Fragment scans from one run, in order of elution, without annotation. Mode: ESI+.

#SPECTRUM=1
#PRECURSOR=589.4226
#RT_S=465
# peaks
118.9792|0.10
196.0655|0.14
268.9386|0.10
274.2287|0.12
294.1745|0.12
309.1365|0.11
317.2474|0.08
333.1592|0.09
354.1749|0.10
357.3129|0.12
361.2776|0.09
373.1528|0.10
387.2657|0.11
397.3089|0.09
402.3268|0.09
402.9058|0.13
417.2117|0.09
423.3151|0.10
433.3275|0.10
440.8416|0.10
464.2344|0.09
492.4006|0.09
509.1945|0.08
529.3471|0.09
547.1688|0.11
587.2299|0.09
587.3860|0.14
589.4272|1.00

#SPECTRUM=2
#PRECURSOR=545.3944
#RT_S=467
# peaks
121.1009|0.78
150.1241|0.69
151.1304|0.86
179.0625|0.86
199.0587|0.92
199.0924|0.69
208.9470|0.61
210.1887|0.63
238.9567|0.77
271.3167|0.61
293.1823|0.95
300.8788|0.59
320.1859|0.69
331.2225|0.88
355.2321|0.81
356.1479|0.80
380.2603|0.63
390.3487|0.61
401.3059|0.75
427.3129|0.80
431.2342|0.78
435.2149|0.64
440.2488|0.81
445.0681|1.00
459.3252|0.64
493.2404|0.63
511.1953|0.69
530.3828|0.61

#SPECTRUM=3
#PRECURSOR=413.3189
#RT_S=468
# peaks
95.0834|0.11
109.0990|0.12
111.1163|0.09
123.0601|0.14
123.1197|0.14
133.1058|0.13
150.1275|0.15
153.0496|0.09
157.1066|0.12
165.1698|0.11
166.9959|0.09
167.0731|0.12
181.1054|0.10
189.0130|0.13
194.9386|0.10
201.1588|0.09
223.0755|0.11
281.0931|0.09
298.1714|0.10
310.1205|0.11
327.1314|0.12
330.8820|0.09
331.2368|0.10
352.8915|0.10
367.1910|0.24
385.2046|0.11
411.3061|0.09
413.3218|1.00

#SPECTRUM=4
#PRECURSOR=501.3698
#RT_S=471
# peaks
123.1131|0.64
136.0633|0.90
176.1185|0.63
177.1103|0.63
186.9583|0.43
194.9386|0.61
237.1572|0.56
249.1410|0.73
251.1618|0.69
290.0690|0.69
299.1964|0.67
309.1785|0.74
313.2052|0.43
322.8549|0.41
326.8615|0.74
330.3174|0.93
338.3008|0.80
348.2709|0.71
349.1889|0.63
359.1549|1.00
400.2737|0.56
433.1992|0.43
435.2188|0.66
447.2327|0.63
451.8404|0.97
453.2227|0.46
454.2294|0.81
477.2091|0.56

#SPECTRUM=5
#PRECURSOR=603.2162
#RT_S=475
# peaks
235.1355|0.12
243.9412|0.12
249.0717|0.12
262.9249|0.13
304.1876|0.12
333.2062|0.11
356.2677|0.12
380.2869|0.11
411.1686|0.11
415.2423|0.13
429.2522|0.12
448.1504|0.14
482.4880|0.12
483.1976|0.12
488.2282|0.11
498.1902|0.15
498.7712|0.12
499.2136|0.58
500.2120|0.16
525.1903|0.21
527.2065|0.51
529.2247|0.12
543.1899|0.16
544.2208|0.18
547.2336|0.16
553.1737|0.13
587.2458|0.12
603.2222|1.00

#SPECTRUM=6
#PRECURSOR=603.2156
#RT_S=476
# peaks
135.0022|0.25
140.1396|0.15
213.1360|0.17
251.2059|0.16
302.3232|0.16
309.1924|0.18
315.9442|0.15
320.1891|0.16
321.1692|0.15
325.2129|0.40
338.2018|0.27
350.2122|0.15
376.2115|0.16
427.2262|0.17
489.2041|0.16
497.1899|0.15
498.1977|0.28
499.2052|0.31
499.2738|0.17
500.2190|0.27
526.2609|0.17
527.2078|0.65
528.2179|0.18
541.2237|0.15
542.2311|0.16
543.2045|0.16
544.2108|0.19
603.2197|1.00

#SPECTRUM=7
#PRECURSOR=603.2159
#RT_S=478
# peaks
109.1011|0.08
133.0852|0.10
245.1552|0.08
262.9348|0.07
301.1342|0.09
318.9512|0.08
319.1989|0.13
320.1949|0.13
325.0327|0.07
325.2108|1.00
326.2175|0.08
337.2054|0.16
338.2103|0.14
359.2040|0.08
375.1933|0.09
404.3694|0.07
465.8010|0.09
499.2069|0.16
500.2099|0.08
527.1959|0.28
528.1929|0.11
543.2006|0.12
544.2038|0.14
545.2124|0.08
545.4200|0.08
559.2350|0.08
601.3497|0.09
603.2205|0.58

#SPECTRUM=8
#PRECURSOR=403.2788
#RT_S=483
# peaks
137.0053|0.12
143.0836|0.13
157.0992|0.10
179.1398|0.12
180.1476|0.16
211.1681|0.13
221.1123|0.11
271.1202|0.11
273.1518|0.27
274.1565|0.12
280.2365|0.15
319.1862|0.13
331.2612|0.13
335.2151|0.15
341.3644|0.13
343.2607|0.14
347.2803|0.11
360.2902|0.27
363.2891|0.19
364.2875|0.22
385.2729|1.00
385.9904|0.15
386.2737|0.35
386.7963|0.10
387.2723|0.11
388.2694|0.12
389.2504|0.17
403.2819|0.20

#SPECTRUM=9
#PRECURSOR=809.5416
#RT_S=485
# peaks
90.9757|0.08
109.0658|0.07
120.9892|0.11
184.0719|0.07
226.9564|0.06
294.9363|0.07
362.9250|0.06
385.3141|0.06
403.2846|0.45
404.2817|0.17
405.2986|0.08
422.1736|0.07
426.2661|0.07
427.2438|0.26
428.2347|0.09
429.2615|1.00
429.3424|0.09
429.3804|0.07
430.2635|0.24
431.3202|0.07
432.2720|0.08
466.8195|0.08
469.8947|0.09
483.3326|0.06
492.8028|0.07
611.8142|0.06
807.4249|0.07
807.5370|0.06

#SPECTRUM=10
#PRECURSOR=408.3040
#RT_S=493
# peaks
94.0285|0.11
100.1122|0.12
108.0454|0.15
127.1152|0.18
135.0043|0.24
136.0741|0.36
137.0784|0.13
150.0870|0.12
164.1052|0.31
178.1203|0.38
185.0716|0.10
186.2241|0.15
192.1361|0.24
193.1391|0.12
206.1568|0.12
221.1761|0.24
237.1047|0.12
239.1777|0.10
243.0870|0.15
248.1600|0.13
250.1788|1.00
251.1725|0.11
263.1280|0.12
266.1703|0.23
277.1427|0.12
295.1577|0.14
307.8741|0.14
316.2552|0.14

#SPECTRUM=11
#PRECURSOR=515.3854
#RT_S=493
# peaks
97.0710|0.09
107.9647|0.06
123.0422|0.05
123.1195|0.09
192.9372|0.07
205.1181|0.08
224.0213|0.08
279.0809|0.07
313.2118|0.09
329.1858|0.13
351.1733|0.06
360.8838|0.08
373.2331|0.05
391.1757|0.09
401.2771|0.07
416.2483|0.04
417.2884|0.08
429.3219|0.07
434.7989|0.05
453.2410|0.06
457.3430|0.10
459.1238|0.04
471.3876|0.06
490.8643|0.07
494.8274|0.08
499.3333|0.06
513.2661|0.07
515.3928|1.00

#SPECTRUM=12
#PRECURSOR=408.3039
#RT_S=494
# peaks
94.0267|0.14
108.0412|0.26
123.0598|0.16
135.0022|0.13
136.0741|0.28
136.9190|0.12
137.0797|0.23
149.0239|0.13
150.0820|0.19
156.1054|0.14
164.1067|0.33
178.1194|0.25
187.1135|0.13
206.1115|0.25
209.0822|0.16
223.0934|0.13
248.9212|0.15
250.1800|1.00
251.1790|0.13
266.1736|0.15
287.0940|0.15
294.2019|0.12
295.1550|0.16
306.1486|0.15
319.1929|0.12
345.2026|0.14
351.1702|0.20
371.1719|0.12

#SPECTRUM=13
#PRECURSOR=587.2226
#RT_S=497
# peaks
149.1333|0.03
174.1380|0.03
179.1129|0.03
198.1163|0.03
217.0764|0.03
293.2093|0.03
307.1138|0.03
309.2030|0.03
314.2804|0.04
319.1680|0.03
325.1080|0.03
329.2368|0.03
360.0908|0.03
370.3518|0.03
511.1938|0.03
511.2191|0.06
512.2134|0.05
513.2319|0.06
515.2165|0.04
527.2013|0.05
527.3070|0.04
528.2126|0.04
529.1960|0.05
537.1920|0.03
543.2482|0.07
544.2452|0.05
584.3898|0.03
587.2295|1.00

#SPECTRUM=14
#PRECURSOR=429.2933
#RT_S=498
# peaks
123.0422|0.10
131.0836|0.09
158.9677|0.08
159.0379|0.09
167.1037|0.10
205.1552|0.09
211.1444|0.10
226.9500|0.10
235.1269|0.11
239.0793|0.08
259.0954|0.09
267.1170|0.08
313.2048|0.09
315.1153|0.08
325.1829|0.08
340.3532|0.09
371.1828|0.09
386.2828|0.10
389.4143|0.09
397.2565|0.08
398.2650|0.08
411.2835|0.29
412.2917|0.10
412.9460|0.09
416.2767|0.09
427.2471|0.09
427.3397|1.00
429.2970|0.12

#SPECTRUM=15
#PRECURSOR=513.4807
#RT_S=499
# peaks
109.0991|0.23
115.0802|0.13
118.9183|0.12
121.1007|0.13
123.1178|0.38
137.1401|0.12
149.1305|0.12
167.1475|0.12
193.0423|0.12
205.1808|0.13
217.0820|0.14
219.0952|0.11
221.2357|0.12
239.2379|0.51
240.2398|0.21
257.2455|1.00
258.2497|0.22
268.7196|0.12
269.1113|0.12
275.2604|0.34
276.2593|0.13
297.0106|0.13
304.9549|0.11
307.1483|0.13
377.1882|0.12
450.3012|0.13
469.3073|0.12
499.3443|0.14

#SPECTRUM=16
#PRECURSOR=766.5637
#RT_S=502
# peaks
100.1123|0.05
104.1020|0.06
169.0829|0.05
184.0732|1.00
185.0770|0.13
186.0833|0.06
226.9593|0.06
229.1020|0.05
260.9313|0.04
279.1179|0.05
288.9177|0.04
292.2388|0.05
294.1710|0.05
308.2343|0.05
350.1638|0.05
356.9104|0.05
388.8548|0.06
389.2498|0.04
399.1794|0.05
424.2245|0.05
429.2771|0.04
516.9298|0.05
548.9810|0.05
562.1904|0.06
570.4784|0.05
596.2603|0.04
700.3850|0.04
703.4854|0.05

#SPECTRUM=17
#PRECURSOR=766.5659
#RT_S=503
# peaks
103.8666|0.07
158.9629|0.06
184.0744|1.00
185.0742|0.17
200.9528|0.06
217.9423|0.07
226.9444|0.06
243.9352|0.06
293.2060|0.05
294.9397|0.04
298.8626|0.06
301.1376|0.08
323.0123|0.08
353.1832|0.06
369.8924|0.04
400.6920|0.05
408.1962|0.04
417.1468|0.06
430.9158|0.05
471.7687|0.05
481.3482|0.06
485.3648|0.06
513.2129|0.04
573.4058|0.06
628.4258|0.04
631.1777|0.04
640.7938|0.04
766.5634|0.17

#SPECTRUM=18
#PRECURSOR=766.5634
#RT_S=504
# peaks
125.0009|0.04
169.1684|0.03
184.0737|1.00
185.0766|0.18
253.1495|0.04
293.2161|0.04
298.8762|0.04
314.1674|0.03
327.2276|0.03
381.1686|0.04
407.2798|0.03
423.1513|0.03
428.8896|0.03
436.3653|0.04
525.2433|0.03
527.8143|0.04
566.8337|0.04
629.1242|0.03
746.5862|0.03
763.5165|0.04
764.5012|0.05

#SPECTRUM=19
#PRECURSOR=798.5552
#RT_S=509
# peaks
129.0570|0.11
131.0862|0.08
139.1121|0.09
141.0932|0.09
147.1156|0.10
184.0735|1.00
185.0733|0.16
190.1283|0.09
201.1578|0.09
203.1339|0.10
215.1836|0.08
235.1450|0.10
266.1037|0.09
285.2239|0.09
335.2404|0.09
360.2496|0.09
371.1874|0.08
371.2180|0.10
374.2380|0.09
377.2663|0.09
415.2955|0.09
493.3111|0.09
599.1557|0.09
633.4549|0.14
701.4868|0.09
780.5441|0.10
781.5385|0.10
795.6102|0.10

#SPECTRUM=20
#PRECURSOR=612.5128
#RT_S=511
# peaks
139.0767|0.20
158.9627|0.14
195.1829|0.18
199.0640|0.13
231.1305|0.13
239.1703|0.17
239.2410|0.13
257.2504|0.24
276.2656|0.15
277.2422|0.19
283.2657|0.15
294.9393|0.13
297.2057|0.17
298.2136|0.29
315.1980|0.15
321.2010|0.17
327.2250|0.59
328.2244|0.39
330.2448|0.20
335.2180|0.16
385.2081|0.14
464.3540|0.14
525.3158|0.14
539.2460|0.15
555.5656|0.14
609.4921|0.17
610.3817|0.14
612.5123|1.00

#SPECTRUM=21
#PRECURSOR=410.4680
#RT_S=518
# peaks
107.9650|0.11
109.0991|0.09
116.9884|0.07
134.0997|0.09
150.1290|0.15
157.0019|0.06
158.1912|0.08
161.0272|0.10
185.0125|0.07
186.0182|0.09
186.2164|0.09
191.1176|0.10
199.0335|0.10
201.0206|0.06
202.1735|0.06
232.8558|0.08
239.1106|0.05
242.2846|0.09
264.1368|0.12
283.1859|0.08
285.1048|0.05
293.1414|0.06
307.2292|0.05
321.2516|0.07
327.2289|0.08
339.2205|0.08
373.2724|0.10
410.4700|1.00

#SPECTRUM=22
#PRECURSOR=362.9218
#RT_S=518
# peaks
90.9777|0.45
121.0681|0.29
149.0223|0.68
150.0290|0.47
158.9666|1.00
167.1427|0.48
179.1557|0.59
225.0716|0.59
226.9545|0.56
243.1000|0.38
275.1954|0.27
281.1367|0.40
305.1955|0.20
321.2052|0.42
343.1796|0.37
345.2546|0.52
360.9036|0.27
361.1645|0.92
361.2347|0.69

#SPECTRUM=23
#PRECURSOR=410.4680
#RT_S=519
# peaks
120.9913|0.14
147.1180|0.08
148.9437|0.16
150.1289|0.04
170.0107|0.09
181.0893|0.09
186.2188|0.24
191.1064|0.07
198.9996|0.12
215.0142|0.08
242.2875|0.13
245.1302|0.07
254.8846|0.06
261.2626|0.11
265.0916|0.13
270.3122|0.16
277.1763|0.04
287.1209|0.10
318.1271|0.13
322.2901|0.08
324.1685|0.13
355.1382|0.07
371.1565|0.08
391.3298|0.15
392.2082|0.11
410.4723|1.00

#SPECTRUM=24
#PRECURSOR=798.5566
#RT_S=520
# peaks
184.0760|1.00
185.0719|0.13
203.1791|0.10
216.9181|0.11
231.1338|0.14
334.2462|0.09
355.1944|0.10
385.2202|0.10
386.2208|0.10
409.0329|0.11
410.4646|0.10
431.3189|0.10
435.2561|0.11
437.2222|0.13
437.3054|0.14
486.8390|0.13
489.2791|0.09
558.8029|0.09
599.8766|0.11
620.4340|0.12
624.8885|0.12
634.7976|0.14
661.4410|0.13
665.4341|0.12
681.4854|0.10
737.4680|0.10
780.5173|0.10
788.5748|0.09

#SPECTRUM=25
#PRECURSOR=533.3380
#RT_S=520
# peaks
107.9649|0.72
169.0882|0.73
182.0789|0.54
222.9358|0.70
225.1401|0.82
237.1235|0.44
249.1630|0.63
262.9274|0.73
291.1547|0.49
297.1070|0.45
331.1209|0.34
347.2281|0.49
349.1628|1.00
352.7793|0.28
361.2663|0.72
370.1144|0.34
401.1342|0.49
411.3182|0.49
420.2701|0.49
432.3463|0.42
458.3828|0.54
476.3748|0.65
480.3051|0.56
489.2307|0.56
527.5355|0.31
531.2728|0.48
531.3792|0.76
531.4861|0.51

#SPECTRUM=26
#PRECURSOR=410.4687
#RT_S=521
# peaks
97.0965|0.11
121.0985|0.09
131.0882|0.08
139.0743|0.12
139.1095|0.05
145.0995|0.10
149.1257|0.09
150.1262|0.10
158.1908|0.10
164.1105|0.12
174.0853|0.07
181.1668|0.08
208.1620|0.09
209.0761|0.10
242.0425|0.10
242.2841|0.10
246.2248|0.09
279.1171|0.08
317.3037|0.09
345.3093|0.11
351.1696|0.07
353.1341|0.09
371.1637|0.09
378.1668|0.06
407.2111|0.08
408.1272|0.05
408.2036|0.09
410.4703|1.00

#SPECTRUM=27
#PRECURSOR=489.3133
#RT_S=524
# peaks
104.9667|0.08
132.9863|0.09
158.9577|0.08
166.0584|0.12
184.9174|0.08
194.9356|0.10
200.9582|0.06
205.1239|0.09
226.9621|0.08
252.9182|0.09
255.1195|0.08
264.1590|0.06
265.1043|0.08
291.1306|0.11
313.1204|0.06
339.1062|0.07
349.3448|0.08
357.2637|0.10
367.2786|0.09
395.2050|0.09
406.3041|0.12
468.4414|0.09
469.1911|0.07
484.6673|0.08
487.2426|0.07
487.3596|0.15
487.4886|0.08
489.3159|1.00

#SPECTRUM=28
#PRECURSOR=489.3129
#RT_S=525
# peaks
104.1122|0.74
113.0950|0.69
115.0761|0.57
120.9673|0.47
132.9888|0.74
135.0022|1.00
158.9635|0.82
175.0321|0.81
208.8894|0.57
218.9189|0.51
220.1869|0.50
226.2165|0.47
233.0804|0.69
249.1694|0.62
305.2092|0.43
329.1611|0.51
367.1570|0.42
371.1528|0.43
376.3275|0.58
403.1737|0.69
418.1433|0.69
419.2428|0.82
431.3539|0.61
431.3870|0.43
447.2665|0.43
487.3658|0.44
487.3979|0.53
487.5024|0.50

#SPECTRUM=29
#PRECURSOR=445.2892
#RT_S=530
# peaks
107.9648|0.14
152.9584|0.11
153.0519|0.14
187.1542|0.10
188.9335|0.17
219.1336|0.12
244.9493|0.15
264.1622|0.15
277.9221|0.15
293.1409|0.18
309.2097|0.15
313.1733|0.12
325.2441|0.17
359.2564|0.11
381.2927|0.13
387.7943|0.06
417.3578|0.18
429.2521|0.14
431.2418|0.09
443.2556|0.15
445.2942|1.00

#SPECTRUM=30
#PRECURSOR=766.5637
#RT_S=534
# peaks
104.1061|0.04
184.0742|1.00
184.9149|0.03
185.0770|0.06
226.9524|0.07
270.2129|0.04
362.9268|0.03
390.2635|0.03
441.2135|0.03
474.9249|0.04
543.2838|0.04
766.5698|0.14

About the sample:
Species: Acropora yongei
MS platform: maXis
Method: C18 UPLC, positive ESI, maXis Q-TOF
Material: coral tissue extract
Extract: 70% methanol
Data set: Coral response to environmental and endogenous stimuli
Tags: coral, bleaching, growth, ontogeny
Accession: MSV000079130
